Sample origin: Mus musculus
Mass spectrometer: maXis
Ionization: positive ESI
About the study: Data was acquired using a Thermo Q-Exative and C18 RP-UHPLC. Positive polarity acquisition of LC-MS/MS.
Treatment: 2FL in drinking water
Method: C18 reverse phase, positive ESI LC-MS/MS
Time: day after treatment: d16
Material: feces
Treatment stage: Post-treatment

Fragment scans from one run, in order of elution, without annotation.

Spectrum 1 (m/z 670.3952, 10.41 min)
117.079[5767]
147.087[3496]
175.117[3845]
313.168[3904]
351.184[4370]
361.185[3630]
366.194[4622]
389.210[5864]
395.211[6973]
395.711[5146]
409.222[4136]
419.220[5244]
424.227[10000]
431.236[3630]
438.244[6465]
447.247[5454]
453.247[6719]
477.254[3806]
482.267[4446]
482.771[3865]
496.279[3669]
505.279[3999]
511.286[4622]
516.294[3535]
563.316[5322]
621.348[3552]
628.705[6289]
629.031[3477]

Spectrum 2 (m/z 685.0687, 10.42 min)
117.079[4824]
133.073[5078]
347.165[4504]
351.185[4919]
359.190[4888]
373.708[4634]
388.198[7700]
388.705[4919]
389.210[9268]
405.205[4792]
409.718[4824]
417.221[10000]
438.240[6167]
467.764[5400]
475.259[7222]
475.764[4888]
504.274[6548]
504.778[4666]
511.288[5210]
611.348[5239]
628.697[7158]
629.031[8306]
629.359[6328]
662.713[5176]
663.047[6104]
682.047[6934]
683.044[4951]
683.378[6870]

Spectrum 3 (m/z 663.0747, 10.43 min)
108.077[164]
117.082[154]
157.110[128]
175.121[167]
233.158[144]
237.138[150]
295.169[195]
317.170[139]
331.195[166]
351.203[127]
371.217[127]
380.216[174]
380.722[142]
381.214[129]
389.224[237]
402.236[135]
409.740[128]
431.259[170]
438.263[179]
438.764[125]
447.263[165]
460.283[152]
489.788[125]
505.300[126]
607.364[189]
621.379[135]
643.720[174]
663.073[10000]

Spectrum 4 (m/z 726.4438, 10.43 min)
99.076[188]
117.087[199]
175.124[169]
391.211[174]
395.226[225]
395.720[171]
405.224[164]
410.235[175]
419.232[166]
424.241[279]
433.248[198]
453.260[160]
454.266[174]
477.262[161]
482.272[262]
511.301[236]
533.307[185]
677.409[410]
677.749[632]
678.084[969]
678.420[481]
678.748[190]
679.419[202]
689.644[218]
707.094[160]
707.440[215]
723.438[215]
726.443[10000]

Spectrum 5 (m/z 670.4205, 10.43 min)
255.139[5171]
337.181[5801]
351.207[3950]
361.192[5303]
366.707[6978]
380.218[5981]
389.224[7451]
395.230[7134]
395.731[4651]
409.241[6230]
419.230[7539]
424.245[6729]
424.746[6006]
431.251[5576]
438.260[4446]
447.263[5464]
453.261[10000]
467.769[5552]
477.273[6455]
482.285[7607]
511.304[7651]
525.316[7109]
554.347[5103]
569.340[4402]
569.837[5776]
618.369[3972]
629.055[4243]
667.643[4807]

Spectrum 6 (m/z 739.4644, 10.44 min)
115.069[2275]
133.077[2247]
177.104[2472]
186.111[2542]
319.148[2360]
381.215[2515]
389.224[3989]
395.222[3159]
409.236[3174]
432.246[2556]
432.740[2935]
438.265[3608]
447.257[4102]
461.262[2893]
467.275[2810]
497.279[2642]
505.299[2457]
519.292[2444]
577.335[2275]
579.332[2556]
692.090[3765]
692.425[3960]
692.761[4087]
735.767[4915]
736.113[4326]
736.442[10000]
736.771[4802]
737.456[4397]

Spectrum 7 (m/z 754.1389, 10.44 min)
117.084[3728]
157.111[3501]
186.117[4182]
305.138[4055]
363.176[4888]
380.219[5542]
380.721[5820]
389.224[4482]
425.241[3804]
426.235[3552]
438.253[3525]
483.272[4912]
505.307[5415]
512.281[4004]
512.315[3501]
512.795[5693]
541.308[4106]
570.328[3652]
621.374[6348]
679.415[3601]
706.758[3828]
707.121[3628]
707.427[6021]
711.425[7256]
723.434[3979]
750.450[10000]
750.780[4912]
751.114[9976]

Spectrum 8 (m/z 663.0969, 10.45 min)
103.075[117]
175.126[117]
186.118[83]
197.106[86]
233.168[104]
313.188[94]
342.205[120]
344.716[83]
371.225[108]
373.729[125]
375.225[147]
380.235[90]
389.237[163]
402.252[89]
409.254[104]
431.264[87]
433.261[103]
438.279[87]
447.279[169]
460.287[165]
489.308[117]
491.302[196]
525.338[81]
549.346[86]
563.364[169]
620.385[100]
661.423[117]
663.097[10000]

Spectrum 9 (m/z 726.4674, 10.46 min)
99.077[102]
115.071[79]
352.204[110]
352.712[79]
361.206[96]
381.227[96]
389.242[102]
395.236[114]
410.244[107]
419.247[107]
424.258[142]
439.268[87]
468.790[96]
477.286[98]
482.303[83]
496.813[89]
511.311[87]
563.358[128]
621.393[120]
677.434[180]
677.769[305]
678.104[377]
678.442[104]
709.454[100]
723.469[84]
724.461[137]
726.469[10000]

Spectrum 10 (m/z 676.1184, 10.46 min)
117.089[6592]
313.188[6128]
380.233[5229]
389.238[7026]
395.238[7437]
424.257[6538]
424.764[4641]
438.274[7515]
447.280[10000]
453.271[5874]
467.291[5103]
477.288[7075]
482.800[5103]
505.320[4846]
535.327[4897]
563.358[8076]
569.361[4487]
593.365[5923]
621.399[4922]
622.397[4897]
628.738[6460]
629.412[4333]
629.734[4922]
651.409[5640]
672.763[9102]
674.422[7412]

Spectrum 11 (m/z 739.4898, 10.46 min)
117.087[3794]
233.168[2856]
319.162[2871]
371.227[3198]
374.217[4673]
377.202[2783]
380.233[4644]
389.238[3660]
409.258[3884]
431.273[3601]
432.256[3660]
438.281[4434]
447.278[4553]
460.276[3081]
461.279[6831]
467.292[2976]
493.285[2754]
548.343[2903]
679.434[6055]
692.444[3809]
692.778[2722]
723.456[2754]
735.799[10000]
735.876[3347]
736.133[6709]
736.464[8945]
737.128[3005]
737.479[3066]

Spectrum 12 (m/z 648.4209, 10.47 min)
117.088[292]
137.102[203]
157.097[241]
157.114[286]
331.204[321]
351.207[249]
371.232[303]
380.237[332]
389.238[391]
409.248[260]
409.760[345]
410.251[205]
429.270[237]
438.271[213]
447.281[362]
467.290[324]
505.323[410]
506.327[213]
525.336[324]
525.832[237]
563.356[406]
583.366[260]
621.396[286]
628.737[216]
629.074[455]
629.735[224]
646.318[205]
648.419[10000]

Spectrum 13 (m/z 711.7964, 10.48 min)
117.087[235]
186.116[137]
330.193[136]
380.239[182]
388.228[151]
396.241[136]
405.237[151]
424.259[153]
433.264[183]
438.289[149]
446.275[208]
447.285[182]
453.279[147]
505.321[235]
562.359[137]
662.767[412]
663.104[398]
663.438[497]
663.773[190]
667.669[147]
676.432[145]
678.422[261]
679.440[145]
709.456[186]
709.706[185]
710.199[153]
710.224[158]
711.797[10000]

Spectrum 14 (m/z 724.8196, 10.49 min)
313.192[3647]
351.213[5010]
381.231[3979]
391.219[3582]
410.250[5391]
437.282[3450]
438.273[6582]
447.286[5371]
453.283[4014]
468.288[5620]
497.311[5371]
505.321[4395]
526.331[4377]
555.352[4045]
563.358[4263]
621.399[3416]
677.437[7114]
677.767[6304]
678.105[5674]
679.443[5869]
689.686[3582]
721.127[6001]
721.463[5308]
721.799[10000]
722.127[3599]

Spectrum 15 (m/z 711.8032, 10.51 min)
175.133[87]
313.186[92]
347.197[108]
375.233[87]
388.235[80]
389.248[140]
402.253[112]
424.263[115]
433.271[90]
446.270[81]
453.287[119]
460.294[93]
467.303[112]
475.301[128]
476.301[104]
491.315[96]
504.818[114]
505.324[179]
562.859[81]
637.406[82]
662.776[185]
663.104[323]
663.441[242]
663.780[239]
678.689[88]
679.451[102]
695.441[84]
711.804[10000]

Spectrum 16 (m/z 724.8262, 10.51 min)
331.202[4358]
351.218[3425]
373.232[3462]
380.235[4468]
381.232[3406]
389.246[10000]
391.225[4341]
409.259[3499]
410.252[4268]
439.272[5200]
447.285[7144]
467.290[6226]
468.292[4504]
505.326[4231]
526.331[3572]
526.826[3572]
621.408[3955]
622.407[3499]
623.397[3718]
677.443[4304]
677.778[4578]
678.119[3572]
709.458[3516]
721.131[9194]
721.466[6504]
721.806[7656]
722.136[3809]
722.464[4927]

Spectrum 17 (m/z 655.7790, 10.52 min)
117.088[8799]
175.129[4487]
331.203[3289]
335.205[3662]
344.211[4094]
351.218[5293]
357.219[3328]
364.230[4172]
373.228[6299]
375.232[3779]
380.239[3779]
380.742[3367]
389.247[3228]
402.254[4331]
409.259[10000]
431.275[6455]
431.772[4922]
433.269[6948]
438.780[3958]
445.267[3289]
447.288[8247]
460.295[6636]
460.785[3682]
467.300[4075]
489.314[4075]
505.327[4802]
525.845[3682]
653.421[3896]

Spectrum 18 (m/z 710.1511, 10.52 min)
175.128[4060]
186.122[3525]
380.239[2703]
389.241[4031]
405.241[2732]
409.260[3569]
417.261[2747]
438.281[3381]
446.278[3223]
447.284[6475]
463.283[2876]
467.303[2788]
475.293[5288]
475.795[3496]
496.319[3857]
504.314[3801]
505.324[4421]
562.357[3975]
563.364[3381]
621.411[3193]
637.403[3628]
662.773[10000]
663.107[4768]
663.438[9463]
665.431[3093]
679.450[2876]
695.453[2703]
707.129[5967]

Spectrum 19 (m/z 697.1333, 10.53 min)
108.083[177]
157.119[182]
215.142[157]
244.167[152]
366.226[176]
389.244[203]
405.259[149]
419.258[334]
453.288[144]
477.296[178]
482.301[235]
496.331[211]
505.335[143]
525.340[210]
535.343[171]
563.368[191]
582.372[144]
593.372[264]
641.429[144]
648.100[419]
648.440[506]
648.766[443]
649.100[229]
649.450[167]
677.456[180]
677.778[177]
678.938[203]
697.134[10000]

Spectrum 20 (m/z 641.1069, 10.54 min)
117.089[2546]
175.132[3386]
186.122[2157]
273.177[2212]
322.204[2134]
331.207[2246]
351.221[3574]
371.243[3308]
380.242[4895]
380.741[3330]
389.249[5454]
409.262[10000]
429.278[2715]
438.286[5249]
438.787[4202]
439.284[3586]
447.288[8872]
466.294[2246]
467.305[3899]
467.805[2759]
496.327[4736]
496.825[2157]
497.316[2290]
505.330[6616]
525.341[2625]
525.849[2715]
554.362[3396]
563.373[3765]

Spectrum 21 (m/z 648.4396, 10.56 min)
117.092[119]
313.199[68]
331.208[129]
351.228[97]
380.244[146]
389.250[257]
409.263[111]
429.282[80]
438.288[208]
438.787[111]
447.292[223]
467.307[178]
467.806[73]
496.325[114]
496.831[75]
505.334[214]
525.349[89]
563.371[177]
621.414[119]
622.416[99]
645.421[218]
645.671[240]
645.924[205]
646.171[81]
646.671[98]
648.439[10000]

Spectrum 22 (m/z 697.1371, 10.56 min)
99.079[113]
117.089[110]
158.964[89]
186.126[98]
351.221[91]
366.230[87]
380.242[92]
389.244[115]
395.248[137]
409.264[87]
438.282[97]
438.790[85]
447.288[110]
467.307[126]
477.296[140]
482.309[169]
482.813[86]
496.326[164]
503.316[91]
563.377[130]
621.411[113]
648.106[168]
648.440[353]
648.772[370]
649.108[102]
649.767[110]
679.465[217]
697.138[10000]

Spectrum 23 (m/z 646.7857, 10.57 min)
117.089[4046]
175.132[4378]
313.198[4330]
331.211[2850]
351.220[2743]
380.242[4973]
389.249[7697]
409.266[8489]
429.283[2705]
438.287[6876]
438.794[2587]
447.291[10000]
467.304[5185]
467.810[2996]
496.326[3093]
505.332[6001]
506.336[3190]
563.375[4279]
619.399[2529]
621.414[7027]
622.418[2685]

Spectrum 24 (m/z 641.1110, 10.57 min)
117.091[3828]
175.132[4514]
313.198[3816]
331.204[3086]
351.223[4590]
351.723[2224]
371.240[4133]
380.242[6587]
380.748[2007]
389.247[6118]
408.256[1996]
409.264[4221]
409.764[4143]
438.285[10000]
438.784[3696]
447.290[5430]
448.293[2345]
467.309[5410]
467.810[2715]
496.326[6313]
496.828[3489]
505.335[4199]
525.349[2595]
554.369[2388]
563.371[4929]
574.380[2771]
621.415[3555]
639.406[2312]

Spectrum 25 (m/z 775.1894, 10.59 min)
133.089[157]
173.095[161]
330.197[143]
338.205[135]
403.241[156]
424.273[162]
438.279[228]
454.282[162]
467.808[154]
475.317[139]
475.807[136]
482.314[139]
489.831[207]
490.815[148]
512.816[198]
541.342[139]
648.430[178]
679.230[141]
697.134[158]
697.485[208]
709.460[173]
711.467[174]
721.164[140]
721.480[148]
726.152[221]
726.825[346]
727.159[521]
775.189[10000]

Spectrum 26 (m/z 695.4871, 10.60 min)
117.092[2483]
313.198[1846]
337.209[1854]
342.217[1846]
380.248[2664]
389.252[2876]
395.250[2922]
395.749[3135]
409.261[3259]
409.767[1854]
438.285[2106]
447.292[3181]
453.293[4980]
467.311[2474]
477.306[2262]
482.319[2820]
496.332[2278]
505.332[1909]
563.376[1917]
593.387[2703]
648.109[10000]
648.443[8374]
648.776[6519]
649.105[1987]
679.458[1807]
692.950[2122]
693.207[2490]

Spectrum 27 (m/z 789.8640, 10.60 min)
172.108[264]
305.153[299]
315.187[318]
335.202[274]
344.217[407]
380.739[264]
438.297[315]
476.296[340]
505.331[372]
534.347[398]
534.841[261]
563.355[293]
603.401[366]
648.107[369]
649.436[350]
696.804[445]
697.136[442]
697.471[391]
697.807[531]
712.494[331]
726.481[414]
741.494[398]
745.505[455]
745.841[388]
746.172[490]
768.844[363]
774.870[277]
789.863[10000]

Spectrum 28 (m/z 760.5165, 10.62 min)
99.082[215]
117.091[130]
342.221[132]
352.215[130]
380.250[178]
408.270[128]
419.261[155]
432.272[148]
435.268[130]
468.303[196]
482.812[135]
497.320[135]
518.338[151]
525.348[155]
584.385[219]
591.398[130]
623.406[148]
648.117[382]
648.447[213]
682.456[174]
709.463[171]
711.478[309]
711.814[462]
712.146[533]
712.488[418]
714.147[156]
757.529[148]
760.518[10000]

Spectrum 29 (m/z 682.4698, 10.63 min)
99.080[145]
108.086[273]
117.090[161]
313.202[167]
331.208[183]
342.222[185]
343.222[303]
344.219[157]
375.240[146]
380.241[284]
389.254[199]
402.261[240]
409.262[221]
429.278[140]
433.278[168]
460.305[195]
466.298[146]
467.303[190]
489.325[181]
491.319[155]
496.334[347]
505.331[234]
518.841[201]
662.782[163]
666.451[141]
678.947[146]
679.466[195]
682.468[10000]

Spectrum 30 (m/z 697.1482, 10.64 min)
117.093[119]
331.216[87]
361.227[80]
366.235[75]
371.244[89]
395.255[85]
409.268[79]
419.264[148]
424.276[118]
431.287[72]
438.293[111]
447.302[69]
453.298[93]
453.797[84]
467.314[95]
482.324[117]
525.356[73]
563.379[80]
621.426[94]
622.430[92]
648.450[123]
648.780[72]
649.121[83]
651.436[82]
679.467[79]
693.462[78]
697.148[10000]

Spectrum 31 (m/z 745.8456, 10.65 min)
117.094[137]
366.740[138]
373.263[141]
389.255[221]
395.268[125]
417.277[141]
446.790[125]
447.296[188]
453.298[314]
482.828[189]
497.342[138]
562.391[134]
563.376[157]
579.385[129]
598.405[147]
607.409[129]
613.413[158]
682.454[191]
696.813[674]
697.142[612]
697.477[737]
697.817[391]
698.164[146]
698.468[144]
711.470[151]
726.827[193]
744.144[130]
745.846[10000]

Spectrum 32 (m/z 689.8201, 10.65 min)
117.093[6646]
175.132[4526]
303.185[4670]
331.215[5015]
344.221[4670]
380.253[6133]
395.252[8193]
395.760[6074]
409.276[4956]
419.271[4814]
424.277[7104]
438.287[5273]
447.299[5244]
453.298[9712]
453.802[5015]
477.307[6621]
482.318[8394]
496.334[5815]
511.339[9683]
518.355[6763]
519.335[4985]
540.867[4500]
648.109[10000]
648.448[5303]
648.785[5127]
651.443[4841]
667.792[4841]
688.115[4670]

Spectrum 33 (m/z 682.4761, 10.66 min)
99.080[84]
117.093[128]
175.137[79]
255.161[75]
351.229[107]
373.244[82]
375.241[105]
389.256[168]
402.265[82]
402.764[79]
409.271[180]
431.285[125]
433.282[119]
438.298[138]
445.280[90]
447.301[147]
460.307[115]
467.314[151]
489.829[86]
491.324[89]
505.346[99]
547.367[78]
564.382[90]
607.414[80]
621.428[76]
679.465[88]
680.469[104]
682.476[10000]

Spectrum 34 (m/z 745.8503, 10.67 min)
117.094[129]
373.232[127]
391.238[98]
410.262[103]
410.766[92]
424.789[109]
438.290[144]
447.299[170]
467.816[106]
482.314[116]
489.331[106]
496.336[97]
497.329[105]
505.343[114]
526.353[140]
555.365[92]
621.442[104]
623.412[102]
665.459[110]
682.472[120]
696.812[233]
697.146[378]
697.485[218]
697.819[326]
698.148[112]
704.472[96]
737.521[125]
745.851[10000]

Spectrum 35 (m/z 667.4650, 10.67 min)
99.079[198]
117.091[209]
163.008[193]
175.136[238]
186.130[221]
313.200[226]
351.231[245]
380.758[233]
408.272[400]
409.272[363]
438.292[250]
447.295[493]
448.297[210]
449.313[190]
467.321[205]
467.814[226]
505.344[217]
524.343[191]
525.357[400]
525.857[226]
554.368[207]
563.381[233]
621.426[284]
648.120[389]
648.453[519]
648.789[486]
664.455[188]
667.464[10000]

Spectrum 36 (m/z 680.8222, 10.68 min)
115.077[5239]
186.127[5762]
331.216[4871]
344.225[4131]
373.242[5327]
375.244[6958]
380.253[10000]
389.259[5435]
402.265[4392]
409.271[5674]
409.776[4631]
431.286[5435]
433.287[5957]
447.300[9307]
460.311[4609]
467.320[4370]
489.328[6631]
489.833[5303]
491.324[4153]
505.342[6152]
549.374[5415]
563.394[5283]
576.387[4153]
607.410[4827]
665.464[6240]
678.214[4827]
678.963[5391]

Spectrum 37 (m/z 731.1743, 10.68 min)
117.093[327]
165.110[226]
186.129[233]
226.963[202]
255.064[195]
347.220[199]
350.226[206]
361.225[179]
373.232[202]
388.252[224]
402.261[257]
405.255[365]
424.279[211]
447.301[184]
453.304[230]
607.414[277]
649.938[186]
662.803[195]
667.466[217]
682.137[575]
682.230[219]
682.477[1113]
682.813[1184]
683.135[427]
683.474[524]
711.832[282]
712.160[392]
731.176[10000]

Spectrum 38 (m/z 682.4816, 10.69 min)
186.131[83]
255.166[71]
344.225[92]
375.245[72]
380.256[109]
389.263[75]
402.268[89]
409.276[113]
431.289[125]
431.795[75]
433.289[83]
438.296[97]
447.304[126]
460.309[132]
489.328[105]
547.378[78]
547.878[66]
549.374[101]
563.391[102]
621.430[117]
665.464[102]
666.465[68]
679.482[90]
682.482[10000]

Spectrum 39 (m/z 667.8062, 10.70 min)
117.093[159]
157.126[143]
175.140[132]
226.955[145]
313.205[241]
331.220[130]
380.255[207]
389.264[362]
409.275[217]
409.775[181]
438.300[204]
447.307[281]
467.321[251]
467.822[164]
496.342[176]
496.841[138]
505.349[251]
526.365[140]
563.389[305]
564.387[128]
603.938[130]
621.438[169]
622.440[254]
648.120[237]
648.450[201]
648.797[197]
667.806[10000]

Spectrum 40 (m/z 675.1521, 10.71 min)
117.093[3667]
306.199[3066]
313.714[3848]
373.246[4448]
375.244[4790]
380.258[7637]
380.756[3987]
389.262[4971]
402.269[8999]
409.280[7056]
409.784[3047]
410.282[3127]
431.289[6953]
431.791[7192]
438.298[10000]
438.802[3328]
447.302[8618]
460.311[7437]
460.813[4348]
467.322[5190]
467.818[4990]
489.338[9697]
489.835[2966]
518.354[3047]
547.368[3586]
564.394[2986]
583.409[3328]
665.461[4128]

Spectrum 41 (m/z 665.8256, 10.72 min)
117.095[5576]
175.140[4373]
331.222[4338]
371.256[3115]
371.753[3198]
380.262[5864]
389.265[9399]
409.283[5562]
409.785[4187]
429.301[3501]
438.300[9614]
438.805[3801]
447.309[10000]
448.313[5527]
467.327[4238]
467.822[3669]
468.322[3350]
496.348[5073]
505.357[4221]
525.365[5913]
554.395[4907]
561.388[3652]
563.399[4958]
621.443[6699]
661.981[3132]
662.807[4304]
663.140[4807]
663.816[4272]

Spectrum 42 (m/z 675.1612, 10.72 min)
117.096[4907]
233.182[7363]
344.233[5278]
351.238[6689]
373.250[6655]
373.748[5366]
375.248[8682]
389.264[10000]
402.273[8652]
409.281[6411]
409.787[8223]
410.281[5151]
431.290[9355]
431.796[6440]
433.288[8281]
438.299[6133]
438.808[5889]
447.313[4939]
460.318[5859]
467.326[8896]
491.340[5366]
496.349[6440]
496.849[5889]
518.357[8037]
525.371[7852]
547.887[5581]
576.401[5278]
621.432[5615]

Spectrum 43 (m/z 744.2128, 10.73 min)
87.049[2766]
187.121[2642]
197.121[3564]
233.186[2874]
351.234[3032]
380.252[2695]
391.246[3298]
417.275[2979]
438.799[2925]
439.296[4363]
447.304[3936]
467.327[3760]
468.319[3689]
475.322[2891]
496.852[2837]
497.337[2766]
525.365[2891]
555.882[3015]
621.439[3618]
623.422[2607]
682.150[3369]
697.165[4700]
697.510[4380]
716.176[3032]
739.507[3032]
740.520[7217]
740.855[10000]
741.184[5620]

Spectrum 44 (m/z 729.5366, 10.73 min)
117.094[2141]
186.128[2198]
347.215[1619]
359.236[1401]
366.248[1433]
388.254[1530]
405.261[1780]
409.280[1328]
417.278[2551]
446.303[1296]
447.312[3745]
475.326[2158]
504.339[1368]
505.355[1755]
521.345[1401]
525.360[1554]
525.882[1514]
562.387[1796]
563.395[2134]
621.447[1650]
682.156[5742]
682.490[10000]
682.821[5654]
683.155[3616]
693.478[1545]
726.175[2069]
726.511[2230]
726.852[1917]

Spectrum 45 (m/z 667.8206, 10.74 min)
175.140[88]
233.184[108]
255.170[86]
313.216[92]
331.222[118]
351.242[86]
371.256[83]
380.262[224]
380.768[89]
389.268[171]
409.288[143]
409.787[97]
438.306[141]
438.805[72]
447.315[241]
467.331[234]
467.835[84]
496.354[84]
496.855[110]
497.345[75]
505.357[205]
525.374[187]
525.878[140]
554.406[86]
563.401[108]
621.448[130]
622.447[74]
667.821[10000]

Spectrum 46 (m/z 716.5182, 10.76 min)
115.080[168]
159.149[130]
313.214[200]
371.263[141]
395.267[176]
409.285[175]
424.793[126]
433.298[150]
438.313[193]
447.312[227]
453.308[302]
482.333[158]
505.360[152]
525.864[172]
667.484[460]
667.822[955]
668.154[537]
668.484[272]
668.833[294]
669.155[230]
679.491[223]
682.470[134]
696.834[137]
709.492[146]
712.849[126]
714.516[130]
715.008[132]
716.519[10000]

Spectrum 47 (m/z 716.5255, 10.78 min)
117.100[118]
175.146[162]
186.135[122]
342.223[107]
389.270[177]
395.274[170]
409.293[163]
419.284[98]
431.301[127]
438.310[110]
438.819[103]
447.317[102]
453.318[120]
453.815[99]
460.317[146]
467.330[111]
505.357[204]
511.367[144]
540.387[119]
569.398[98]
621.450[146]
667.484[263]
667.827[598]
668.159[450]
668.489[300]
668.828[182]
709.506[110]
716.526[10000]

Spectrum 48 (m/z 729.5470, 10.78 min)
117.097[4407]
194.129[3638]
347.223[3291]
380.261[3254]
389.272[3108]
446.813[2961]
447.316[4624]
463.315[3894]
467.334[5063]
477.321[3054]
482.339[2944]
496.362[3198]
504.856[3218]
505.360[5483]
533.381[5029]
540.881[4517]
563.402[4661]
620.440[3345]
621.447[5356]
667.823[3657]
679.493[5083]
680.510[3235]
682.167[10000]
682.499[8408]
682.832[6763]
695.496[3108]
725.861[4717]
726.535[3875]

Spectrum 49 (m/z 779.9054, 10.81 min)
115.083[252]
133.098[383]
157.133[299]
352.234[361]
366.256[243]
374.250[330]
403.282[288]
422.313[243]
490.843[325]
554.392[294]
667.504[657]
667.822[881]
668.159[1038]
668.257[246]
668.500[311]
709.503[305]
716.184[263]
716.520[358]
726.550[378]
729.523[283]
730.867[714]
731.203[1844]
731.545[971]
731.868[1449]
731.995[252]
732.204[646]
735.695[305]
779.907[10000]

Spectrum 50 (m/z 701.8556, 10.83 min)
117.096[209]
158.975[232]
344.242[234]
344.735[193]
371.261[263]
373.252[309]
409.297[234]
433.302[280]
438.311[197]
438.829[244]
447.321[327]
460.330[271]
460.817[215]
466.828[255]
467.330[379]
491.350[195]
496.362[195]
554.387[290]
564.422[219]
662.497[197]
665.482[213]
679.497[228]
682.003[195]
682.172[247]
682.508[337]
682.839[201]
699.709[205]
701.855[10000]

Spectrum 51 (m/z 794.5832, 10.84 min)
117.097[372]
175.143[395]
320.729[357]
379.260[312]
389.276[338]
396.781[353]
447.314[562]
454.337[300]
467.340[399]
475.335[467]
483.842[361]
496.353[372]
512.356[425]
512.859[391]
613.456[304]
667.855[304]
668.168[673]
702.529[414]
711.519[418]
716.212[547]
716.857[410]
731.195[429]
746.219[372]
746.872[403]
750.198[448]
767.111[315]
781.505[315]
794.582[10000]
